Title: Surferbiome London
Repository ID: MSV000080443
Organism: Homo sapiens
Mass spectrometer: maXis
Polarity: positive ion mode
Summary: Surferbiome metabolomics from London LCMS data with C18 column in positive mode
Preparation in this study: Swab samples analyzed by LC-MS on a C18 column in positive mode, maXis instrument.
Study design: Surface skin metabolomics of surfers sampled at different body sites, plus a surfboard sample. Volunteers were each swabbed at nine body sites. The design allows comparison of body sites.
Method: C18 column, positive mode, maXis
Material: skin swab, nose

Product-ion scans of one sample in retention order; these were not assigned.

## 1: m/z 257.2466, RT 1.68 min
(98.9833 57)
(105.0303 51)
(107.0461 70)
(107.0872 50)
(114.0989 52)
(117.0879 51)
(124.1185 62)
(127.0321 85)
(133.0845 54)
(158.9984 50)
(171.0806 54)
(179.1065 61)
(195.0394 74)
(197.0070 60)
(199.1023 62)
(210.0677 77)
(212.7586 62)
(220.2109 53)
(221.1792 62)
(231.0304 66)
(239.1484 100)
(241.1550 50)

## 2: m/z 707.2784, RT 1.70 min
(163.0772 14)
(166.0582 20)
(170.9193 13)
(212.0776 17)
(229.1518 14)
(291.0902 18)
(298.9359 16)
(312.2195 16)
(337.1115 13)
(338.1105 15)
(355.9333 19)
(365.1362 100)
(366.1383 68)
(367.1434 17)
(367.2195 16)
(395.0632 18)
(403.0845 14)
(423.1388 20)
(511.1817 16)
(521.9704 20)
(539.1028 15)
(577.0450 16)

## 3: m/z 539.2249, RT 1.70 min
(132.1505 9)
(145.0509 8)
(149.0588 9)
(154.0346 7)
(163.0620 10)
(223.0950 8)
(225.0479 7)
(225.1075 26)
(226.1191 8)
(229.1006 7)
(280.1157 7)
(311.1526 7)
(321.0943 9)
(337.1057 100)
(337.1628 7)
(338.1074 31)
(338.1393 8)
(365.1368 10)
(366.1382 7)
(415.1138 8)
(487.3015 9)
(521.2349 8)

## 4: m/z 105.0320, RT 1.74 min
(88.9288 34)
(103.0493 42)
(105.0325 100)

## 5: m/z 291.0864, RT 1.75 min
(97.0644 62)
(119.0480 47)
(123.0474 58)
(132.1006 51)
(139.0353 99)
(140.0437 45)
(159.0587 41)
(161.0529 54)
(165.0517 62)
(173.0728 56)
(199.0716 56)
(212.9878 44)
(231.0366 43)
(233.0078 48)
(240.0913 56)
(247.0621 42)
(249.0753 57)
(271.0940 42)
(273.0656 49)
(285.0581 50)
(289.0287 45)
(291.0899 100)

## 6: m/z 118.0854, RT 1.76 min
(84.9165 11)
(86.9991 15)
(99.9090 1)
(118.0849 100)

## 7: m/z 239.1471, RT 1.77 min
(89.0569 65)
(95.0835 32)
(105.0321 38)
(105.0726 27)
(109.0981 28)
(112.0895 39)
(133.0822 26)
(133.0983 25)
(151.1006 38)
(153.1281 27)
(159.0034 40)
(163.0743 100)
(164.0831 27)
(178.9749 57)
(181.0845 54)
(191.0320 29)
(197.0795 33)
(204.1121 36)
(205.0475 32)
(223.0990 28)
(233.0683 33)
(236.0152 27)

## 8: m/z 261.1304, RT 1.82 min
(97.0604 14)
(102.0503 16)
(127.0769 36)
(139.0738 19)
(143.1042 16)
(163.1102 17)
(165.1246 13)
(165.1808 15)
(170.9921 17)
(187.9808 14)
(191.1116 13)
(201.0874 20)
(207.1031 15)
(207.1335 23)
(208.1446 18)
(209.1122 19)
(226.1347 14)
(227.1402 16)
(242.1437 13)
(244.1212 14)
(245.1410 14)
(261.1309 100)

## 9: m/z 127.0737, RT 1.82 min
(79.0586 84)
(82.0667 100)
(83.0946 81)
(108.0458 74)
(108.8946 35)
(110.0719 82)
(127.0758 85)

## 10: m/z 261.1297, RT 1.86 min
(97.0291 9)
(123.0731 8)
(125.0926 7)
(137.0976 7)
(147.1102 9)
(157.1539 8)
(162.0053 9)
(169.0378 7)
(177.0520 7)
(193.0208 10)
(201.1072 8)
(202.1148 7)
(207.1049 7)
(223.1286 7)
(225.1167 12)
(225.1464 7)
(232.7679 9)
(235.2066 7)
(244.0964 9)
(245.1379 9)
(252.1054 8)
(261.1313 100)

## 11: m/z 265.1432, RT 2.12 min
(95.0518 61)
(111.0459 67)
(115.0808 59)
(121.8895 60)
(123.0797 70)
(134.0609 66)
(139.0034 70)
(145.0990 86)
(151.0663 69)
(155.0403 64)
(159.1143 58)
(166.0966 61)
(175.0737 66)
(185.1570 62)
(193.9220 69)
(195.1753 66)
(199.1162 64)
(201.1155 58)
(211.1320 70)
(230.1036 62)
(235.1372 75)
(248.1316 100)

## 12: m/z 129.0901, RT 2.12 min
(83.0456 18)
(83.0877 48)
(86.0947 29)
(95.0867 35)
(100.0799 22)
(110.0635 10)
(111.0396 34)
(111.0772 82)
(112.0957 29)
(129.0906 100)

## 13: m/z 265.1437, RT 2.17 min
(81.0703 56)
(95.0809 55)
(105.0339 59)
(107.0851 58)
(113.0576 60)
(147.0813 66)
(149.0647 73)
(157.0643 54)
(167.9876 54)
(173.0989 55)
(176.0773 63)
(185.1382 54)
(187.1115 100)
(189.1327 62)
(207.0984 69)
(221.0018 73)
(229.1248 54)
(244.0964 70)
(244.1368 66)
(247.7874 55)
(248.1286 77)
(249.0782 55)

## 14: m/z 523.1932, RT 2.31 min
(145.0439 4)
(149.0574 3)
(195.1028 3)
(209.0783 19)
(210.0801 3)
(227.1431 2)
(241.0252 2)
(251.1302 4)
(264.0735 3)
(278.0799 2)
(279.1159 3)
(281.1377 2)
(295.1195 3)
(295.1536 2)
(299.1525 3)
(323.1492 3)
(337.1056 100)
(338.1092 21)
(339.1102 7)
(341.1806 4)
(361.1462 3)
(365.1392 3)

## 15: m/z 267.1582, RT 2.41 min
(81.0685 69)
(97.0702 51)
(101.0607 100)
(108.1078 54)
(112.0860 77)
(131.0604 62)
(136.9137 65)
(147.0715 53)
(148.1221 65)
(149.0622 55)
(149.1278 59)
(165.0953 60)
(167.1019 51)
(207.1363 66)
(223.1671 53)
(225.1492 56)
(227.1311 62)
(231.1450 81)
(233.1201 56)
(249.1160 52)
(251.1295 60)
(251.1674 53)

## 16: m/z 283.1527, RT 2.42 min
(84.0815 12)
(91.0539 13)
(111.0837 15)
(113.0618 12)
(121.0272 12)
(124.0786 12)
(129.0578 11)
(136.1241 13)
(137.0581 12)
(147.0861 13)
(175.1106 12)
(178.1169 13)
(184.0987 12)
(189.0699 12)
(189.1237 19)
(240.1497 12)
(265.1072 17)
(265.1436 31)
(266.1453 19)
(267.1263 12)
(281.2000 17)
(283.1519 100)

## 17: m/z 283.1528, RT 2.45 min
(95.0867 11)
(100.0442 11)
(109.0275 13)
(119.0879 10)
(122.0981 9)
(123.1195 11)
(140.0813 11)
(143.0876 10)
(143.1033 12)
(161.0932 14)
(209.1115 10)
(223.1346 10)
(231.1375 10)
(247.0807 10)
(247.2401 10)
(249.1453 14)
(259.0287 10)
(261.0597 10)
(263.8250 10)
(265.1413 21)
(267.1624 20)
(283.1506 100)

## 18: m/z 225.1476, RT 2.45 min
(81.9281 22)
(94.0699 22)
(99.0452 28)
(106.0734 27)
(109.0981 22)
(110.0636 21)
(113.0573 24)
(140.0429 37)
(142.0290 24)
(143.1124 23)
(151.1128 23)
(155.0671 35)
(164.9740 22)
(172.1143 23)
(179.0653 22)
(181.0490 100)
(189.1327 25)
(194.0772 23)
(207.1376 34)
(209.0824 23)
(209.1525 25)
(219.8773 22)

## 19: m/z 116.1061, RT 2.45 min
(81.0596 7)
(88.0741 7)
(98.0579 8)
(98.9833 9)
(116.1063 100)

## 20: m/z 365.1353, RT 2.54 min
(105.0746 8)
(109.0628 6)
(118.0835 6)
(121.0986 7)
(123.0798 8)
(124.0815 8)
(133.0673 10)
(167.0319 7)
(171.1013 7)
(172.1160 6)
(197.0935 8)
(213.1211 7)
(215.1369 7)
(219.1293 8)
(239.0881 7)
(291.1140 9)
(300.1092 9)
(311.1382 7)
(331.1454 8)
(331.1707 7)
(352.1520 9)
(365.1384 100)

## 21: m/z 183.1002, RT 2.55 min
(84.0523 15)
(93.0680 30)
(97.9646 17)
(111.0795 14)
(115.9825 14)
(121.0986 13)
(123.0820 14)
(125.0548 14)
(125.0931 13)
(136.0430 16)
(138.0980 26)
(141.0886 15)
(148.0834 13)
(149.0235 17)
(150.0590 15)
(152.0551 15)
(154.0603 17)
(155.0684 22)
(165.0897 22)
(173.0649 32)
(175.0265 16)
(183.1024 100)

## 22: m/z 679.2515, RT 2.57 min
(165.0863 6)
(167.1102 5)
(181.0480 9)
(200.8452 5)
(265.1440 8)
(277.2455 6)
(301.1087 5)
(316.1801 5)
(337.1038 63)
(338.1074 17)
(339.1406 9)
(365.1367 100)
(365.1941 11)
(366.1384 24)
(367.1378 7)
(376.0410 6)
(384.1599 9)
(425.1000 5)
(467.1895 9)
(467.3086 7)
(468.1899 5)
(600.8557 5)

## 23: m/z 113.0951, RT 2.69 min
(84.0323 13)
(95.0842 65)
(96.0448 6)
(96.0838 9)
(113.0949 100)

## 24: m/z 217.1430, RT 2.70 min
(107.0835 31)
(125.0947 22)
(137.0965 35)
(138.0981 22)
(147.0646 18)
(159.0763 28)
(165.0879 25)
(173.0808 23)
(174.0655 32)
(183.1017 26)
(184.0985 18)
(189.0934 32)
(195.0479 21)
(195.0757 19)
(196.0830 34)
(201.1105 36)
(201.1385 23)
(204.0868 22)
(209.0378 18)
(213.0467 31)
(215.0556 19)
(217.1452 100)

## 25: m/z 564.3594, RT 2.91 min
(89.0555 15)
(131.0714 11)
(133.0845 41)
(165.0514 10)
(167.0705 14)
(168.1397 11)
(177.1104 26)
(181.0482 15)
(197.0767 9)
(221.1260 10)
(266.1414 14)
(280.1258 9)
(281.1335 11)
(291.0384 9)
(307.1510 18)
(323.1472 31)
(337.1045 33)
(387.1418 10)
(547.1826 11)
(547.3348 85)
(548.3331 22)
(564.3621 100)

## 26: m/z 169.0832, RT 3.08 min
(81.0757 23)
(93.0661 16)
(105.0318 26)
(109.0565 22)
(110.0657 16)
(111.0460 22)
(115.0659 21)
(125.0570 19)
(125.1015 23)
(132.9286 21)
(139.1090 16)
(141.0594 23)
(141.0901 19)
(146.9318 22)
(151.0766 18)
(169.0826 100)

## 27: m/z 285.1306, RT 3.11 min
(99.0454 12)
(110.0574 8)
(113.0555 8)
(125.0572 23)
(127.0731 17)
(139.1066 11)
(161.1235 8)
(165.0925 10)
(169.0482 8)
(181.1220 9)
(193.1169 8)
(209.1169 20)
(224.1335 8)
(225.1131 13)
(250.8508 8)
(251.1282 15)
(267.1597 12)
(269.1382 39)
(270.1409 20)
(271.0775 8)
(283.1515 8)
(285.1324 100)

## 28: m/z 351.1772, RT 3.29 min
(83.0928 11)
(121.0964 10)
(133.1052 10)
(146.0969 11)
(151.0957 14)
(159.0824 11)
(172.8348 11)
(173.1198 12)
(194.1160 12)
(199.1079 10)
(211.1495 11)
(225.0450 10)
(245.0913 12)
(247.0883 12)
(251.1216 14)
(278.0337 10)
(286.1665 10)
(330.8814 14)
(333.2989 21)
(334.1754 10)
(349.1861 16)
(351.1780 100)

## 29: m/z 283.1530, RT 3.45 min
(98.0836 28)
(99.0764 27)
(105.0320 28)
(106.0387 26)
(123.0380 27)
(123.0799 35)
(139.0731 26)
(161.0934 41)
(163.0318 28)
(166.0918 30)
(182.1296 28)
(183.1037 30)
(221.1569 26)
(223.1281 41)
(227.1226 46)
(237.0855 28)
(247.1317 39)
(264.1681 27)
(265.1416 40)
(266.1422 30)
(267.1317 45)
(283.1551 100)

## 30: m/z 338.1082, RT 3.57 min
(93.0700 13)
(109.0607 17)
(109.0981 11)
(111.0942 13)
(127.0769 11)
(147.0789 10)
(163.1144 10)
(182.1159 11)
(188.1172 12)
(201.1665 10)
(216.1061 10)
(237.0883 11)
(239.0943 10)
(241.1025 10)
(250.0895 13)
(275.0644 12)
(287.1830 10)
(295.3418 10)
(319.1699 11)
(319.1988 17)
(321.1709 15)
(338.1076 100)

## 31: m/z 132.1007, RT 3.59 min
(86.0947 82)
(105.0665 11)
(132.1000 100)

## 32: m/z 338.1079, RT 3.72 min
(85.0255 16)
(105.0685 15)
(111.0794 15)
(125.0582 25)
(140.1259 16)
(159.0861 18)
(163.0341 17)
(169.0533 15)
(179.1051 17)
(183.1043 33)
(193.0898 26)
(197.1269 24)
(240.1280 15)
(251.1373 15)
(265.1526 15)
(274.1461 16)
(283.1547 15)
(287.1660 16)
(301.1813 28)
(304.1100 16)
(336.1447 15)
(338.1090 100)

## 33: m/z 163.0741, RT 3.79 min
(75.0249 21)
(84.9576 25)
(95.0131 17)
(100.0640 15)
(105.0321 100)
(106.0529 5)
(117.0661 17)
(117.9582 18)
(120.0508 18)
(131.1310 18)
(146.0681 5)
(163.0742 92)

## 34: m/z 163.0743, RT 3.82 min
(104.0562 12)
(105.0318 41)
(105.0624 8)
(106.0377 22)
(111.0418 16)
(125.9879 18)
(132.9653 19)
(134.0287 8)
(145.0991 7)
(148.0858 23)
(163.0733 100)

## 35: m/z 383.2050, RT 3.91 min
(83.0528 35)
(93.0699 29)
(99.0425 63)
(110.0698 28)
(121.0963 26)
(123.0369 34)
(135.0777 30)
(143.1056 38)
(165.0857 33)
(177.1153 30)
(191.1074 33)
(194.1213 33)
(209.1189 41)
(210.1510 29)
(227.1190 28)
(291.1545 39)
(349.2001 30)
(366.1916 42)
(367.2095 35)
(381.1297 36)
(381.1920 71)
(383.2019 100)

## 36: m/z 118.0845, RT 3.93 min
(78.0508 16)
(96.9762 29)
(98.9931 25)
(118.0859 100)

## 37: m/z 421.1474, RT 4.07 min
(95.0499 9)
(172.1509 7)
(177.1261 8)
(181.1247 7)
(229.1441 12)
(258.1028 13)
(258.1539 8)
(261.1075 14)
(269.1712 8)
(275.2763 8)
(281.0482 7)
(281.1315 8)
(289.1808 9)
(294.2189 10)
(301.1088 7)
(305.1023 12)
(370.2659 11)
(393.9738 8)
(397.2475 7)
(403.2126 8)
(419.2424 32)
(421.1462 100)

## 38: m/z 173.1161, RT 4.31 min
(83.0854 41)
(86.0652 27)
(94.8774 36)
(105.0317 25)
(106.0323 32)
(109.0986 55)
(110.1114 21)
(111.0437 39)
(137.0922 58)
(155.0699 15)
(155.1051 38)
(156.1088 24)
(157.1089 33)
(157.1487 23)
(173.1173 100)

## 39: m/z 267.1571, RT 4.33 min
(91.0558 34)
(97.0702 53)
(111.0417 47)
(114.0914 43)
(124.0741 53)
(149.1302 34)
(183.0990 45)
(189.1203 33)
(191.1031 33)
(195.0976 35)
(195.1393 36)
(209.0748 35)
(209.1438 39)
(213.1645 35)
(215.1398 33)
(224.1066 34)
(231.1380 45)
(248.1223 47)
(249.1373 41)
(249.1600 35)
(257.1168 45)
(267.1572 100)

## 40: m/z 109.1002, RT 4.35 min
(74.9630 8)
(97.0272 20)
(109.0996 100)

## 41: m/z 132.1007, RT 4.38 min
(79.8720 15)
(85.9234 18)
(86.0944 56)
(86.9695 6)
(113.9627 27)
(115.0702 14)
(132.1014 100)

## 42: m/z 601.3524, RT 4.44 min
(107.0484 49)
(121.0980 6)
(131.0856 11)
(133.0639 6)
(133.0804 8)
(137.0935 5)
(147.0792 6)
(161.0907 5)
(167.0710 6)
(169.0844 8)
(177.1125 5)
(189.1289 29)
(190.1275 6)
(261.1146 5)
(283.1702 100)
(284.1725 29)
(292.8499 6)
(365.1348 21)
(366.1368 12)
(565.3420 5)
(584.3023 6)
(599.3019 8)

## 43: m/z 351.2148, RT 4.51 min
(101.0589 9)
(105.0340 11)
(123.0765 9)
(127.1465 8)
(141.0864 9)
(145.0992 8)
(149.0577 19)
(151.0995 9)
(155.1074 9)
(161.1388 9)
(175.1116 9)
(179.0681 9)
(181.0794 11)
(199.1333 14)
(205.2641 12)
(231.1304 9)
(237.1620 10)
(247.0966 12)
(335.2241 13)
(349.1988 17)
(349.2364 13)
(351.2153 100)

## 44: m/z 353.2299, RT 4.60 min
(85.0650 13)
(85.9474 12)
(95.0892 14)
(99.0763 11)
(119.0859 13)
(125.0971 11)
(129.0521 11)
(133.0525 11)
(139.0387 13)
(151.0934 11)
(157.0669 12)
(159.1063 13)
(163.1130 21)
(195.1644 15)
(263.2024 11)
(277.2191 13)
(297.2169 11)
(317.2073 16)
(318.1815 15)
(337.2376 15)
(351.2167 28)
(353.2321 100)

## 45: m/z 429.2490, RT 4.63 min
(97.1037 42)
(125.0973 45)
(147.1200 45)
(149.0583 65)
(149.0949 42)
(191.1201 41)
(197.1160 42)
(221.1496 43)
(227.1302 44)
(269.1111 43)
(271.1586 55)
(292.6970 45)
(331.2325 56)
(347.2568 49)
(348.2020 44)
(393.2204 44)
(395.2790 100)
(396.2870 47)
(409.2617 47)
(411.2333 45)
(412.2411 82)
(429.2502 91)

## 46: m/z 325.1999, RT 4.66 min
(96.0799 39)
(97.1154 41)
(101.0589 41)
(108.0769 34)
(109.0670 71)
(139.0950 36)
(141.0571 35)
(149.0590 57)
(149.0988 39)
(150.1225 38)
(168.1372 36)
(183.1052 38)
(212.1300 35)
(227.1811 38)
(241.0872 37)
(274.2122 36)
(279.2318 38)
(305.1825 37)
(306.2130 48)
(307.1566 51)
(323.1813 37)
(325.1959 100)

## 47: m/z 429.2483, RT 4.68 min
(123.0402 53)
(125.0965 55)
(133.0996 57)
(163.0734 46)
(183.1378 41)
(189.1259 46)
(217.1418 45)
(227.1286 54)
(245.1423 45)
(377.2675 72)
(378.2776 45)
(393.2594 39)
(394.2288 44)
(395.2458 100)
(395.2817 84)
(396.2806 47)
(411.2455 78)
(412.2695 41)
(413.2594 72)
(419.1823 42)
(427.2716 52)
(429.2515 71)

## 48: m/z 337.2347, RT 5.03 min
(99.0407 16)
(100.1119 12)
(121.1009 11)
(127.0725 16)
(133.0961 19)
(151.9008 11)
(163.0743 20)
(166.1251 11)
(169.0897 12)
(209.1211 10)
(211.9824 11)
(223.0942 14)
(253.1356 13)
(303.1654 15)
(303.8020 11)
(319.2296 18)
(321.1708 14)
(323.1176 10)
(335.2178 16)
(335.2400 19)
(335.6537 11)
(337.2350 100)

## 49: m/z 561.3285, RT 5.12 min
(97.0992 37)
(101.0569 40)
(125.0946 72)
(135.1150 35)
(167.1053 53)
(171.0971 43)
(213.1123 74)
(227.1252 68)
(245.1378 40)
(313.2184 30)
(337.1096 33)
(357.2552 31)
(369.2216 68)
(373.2223 39)
(401.2160 60)
(524.3456 35)
(525.3110 35)
(543.3212 57)
(545.3080 32)
(559.3254 33)
(559.3633 43)
(561.3354 100)

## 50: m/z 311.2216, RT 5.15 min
(93.0682 53)
(125.0238 53)
(125.0959 53)
(127.1199 58)
(139.0746 100)
(147.0622 55)
(153.0907 93)
(157.0794 75)
(165.1231 50)
(167.1079 50)
(177.0893 51)
(178.1384 61)
(195.1396 50)
(203.1773 63)
(207.1310 51)
(219.1414 53)
(241.2170 56)
(247.2092 91)
(252.2131 60)
(277.2147 58)
(295.2290 55)
(309.2038 93)

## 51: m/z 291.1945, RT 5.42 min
(81.0685 23)
(109.0639 20)
(121.0614 20)
(130.0474 18)
(137.0603 22)
(152.0697 20)
(165.0505 19)
(189.1600 19)
(193.1225 46)
(194.1187 19)
(203.1986 23)
(208.0958 30)
(209.1524 19)
(212.2124 23)
(229.1037 20)
(236.1953 28)
(241.2629 18)
(271.2868 20)
(273.1826 19)
(275.2027 20)
(289.1752 26)
(291.1918 100)

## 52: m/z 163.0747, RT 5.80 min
(84.9568 6)
(91.0539 6)
(104.0420 1)
(105.0328 27)
(105.0685 8)
(105.0868 2)
(106.0345 6)
(119.0463 28)
(120.0552 7)
(135.0755 6)
(143.9901 6)
(145.0990 4)
(146.0608 6)
(150.1759 2)
(163.0731 100)

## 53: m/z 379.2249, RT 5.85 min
(97.0331 30)
(104.0441 27)
(109.0649 21)
(113.0978 21)
(139.0715 22)
(147.1054 31)
(150.0597 22)
(153.0913 23)
(174.9398 24)
(175.0160 69)
(176.0158 20)
(193.0263 56)
(211.1091 20)
(217.1359 21)
(225.0779 23)
(229.1731 25)
(249.0872 38)
(323.1592 34)
(330.0974 22)
(345.2740 23)
(361.2173 25)
(379.2274 100)

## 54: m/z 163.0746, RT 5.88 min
(81.0721 4)
(103.0468 5)
(105.0319 53)
(106.0365 5)
(117.8892 1)
(119.0489 4)
(121.1139 5)
(129.9727 5)
(163.0747 100)

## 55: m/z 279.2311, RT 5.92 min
(105.0675 37)
(109.1001 53)
(123.1165 52)
(135.1378 31)
(137.1299 29)
(139.1440 29)
(153.0689 35)
(155.0576 35)
(164.1526 28)
(176.0598 32)
(179.0837 30)
(203.0822 36)
(204.0941 32)
(205.0672 33)
(205.1092 31)
(223.0772 45)
(224.0748 30)
(233.1283 67)
(251.0671 56)
(258.1247 29)
(262.1741 30)
(279.2348 100)

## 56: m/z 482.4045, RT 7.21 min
(89.0609 11)
(97.0981 7)
(103.0387 8)
(133.0849 42)
(177.1099 11)
(177.1605 7)
(178.1125 7)
(195.1201 13)
(255.2277 11)
(271.2653 9)
(283.1758 24)
(287.0044 9)
(297.1481 7)
(297.2369 7)
(354.2216 7)
(434.3714 10)
(445.3253 14)
(447.3410 10)
(465.3787 100)
(466.3845 15)
(467.3707 7)
(482.4067 59)

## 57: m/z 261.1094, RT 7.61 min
(95.1118 5)
(107.0830 9)
(121.0963 11)
(123.1127 13)
(123.1635 3)
(144.0831 9)
(153.0862 10)
(164.1501 14)
(166.9790 11)
(184.0064 4)
(190.8972 11)
(205.1299 1)
(218.1297 13)
(240.1340 13)
(242.8462 8)
(243.2336 6)
(244.1210 8)
(244.8981 6)
(245.1315 11)
(245.2217 24)
(259.2470 9)
(261.1097 100)

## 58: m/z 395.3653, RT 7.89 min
(81.0650 24)
(95.0480 27)
(103.0347 25)
(105.0685 48)
(107.0687 30)
(109.0981 44)
(133.0851 31)
(145.0972 53)
(146.1066 26)
(159.1202 57)
(173.1268 36)
(195.1185 34)
(201.1672 65)
(228.0550 25)
(275.2664 27)
(283.2318 29)
(340.3055 24)
(377.2858 31)
(377.3283 52)
(379.3363 36)
(393.3006 61)
(395.3652 100)

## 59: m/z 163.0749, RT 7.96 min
(105.0347 78)
(114.9507 16)
(120.0812 30)
(124.0851 24)
(133.0271 26)
(133.0477 4)
(135.9686 25)
(163.0731 100)

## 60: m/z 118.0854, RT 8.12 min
(104.1920 26)
(118.0865 100)

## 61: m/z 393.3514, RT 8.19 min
(81.0699 38)
(83.0827 33)
(89.0543 33)
(95.0886 45)
(97.0996 72)
(107.0809 35)
(119.0857 39)
(133.1051 57)
(135.1217 39)
(139.1453 31)
(151.1005 36)
(157.1010 77)
(171.1272 33)
(184.1279 32)
(197.1297 38)
(218.2091 42)
(227.1851 31)
(259.2439 34)
(284.2462 42)
(319.0956 38)
(342.6855 34)
(377.3254 100)

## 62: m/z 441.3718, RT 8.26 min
(95.0847 6)
(111.0836 7)
(111.1108 6)
(121.0996 11)
(123.1137 7)
(125.0525 7)
(133.1074 6)
(153.1748 6)
(161.1335 6)
(189.1656 11)
(190.1646 8)
(212.1326 6)
(219.1724 9)
(265.1567 6)
(265.2473 6)
(287.2331 10)
(333.2755 11)
(367.1852 7)
(423.2425 7)
(439.3140 7)
(439.3953 9)
(441.3742 100)

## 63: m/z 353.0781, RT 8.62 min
(101.0948 25)
(102.0926 29)
(119.9877 13)
(158.1173 17)
(175.1475 27)
(249.1473 32)
(273.1433 27)
(285.1788 36)
(289.0185 13)
(293.1152 13)
(317.3830 26)
(324.3262 20)
(331.3191 19)
(334.1910 38)
(334.3000 33)
(335.3002 18)
(337.2686 22)
(351.1170 24)
(351.1711 21)
(351.2155 100)
(351.2835 26)
(353.0773 43)
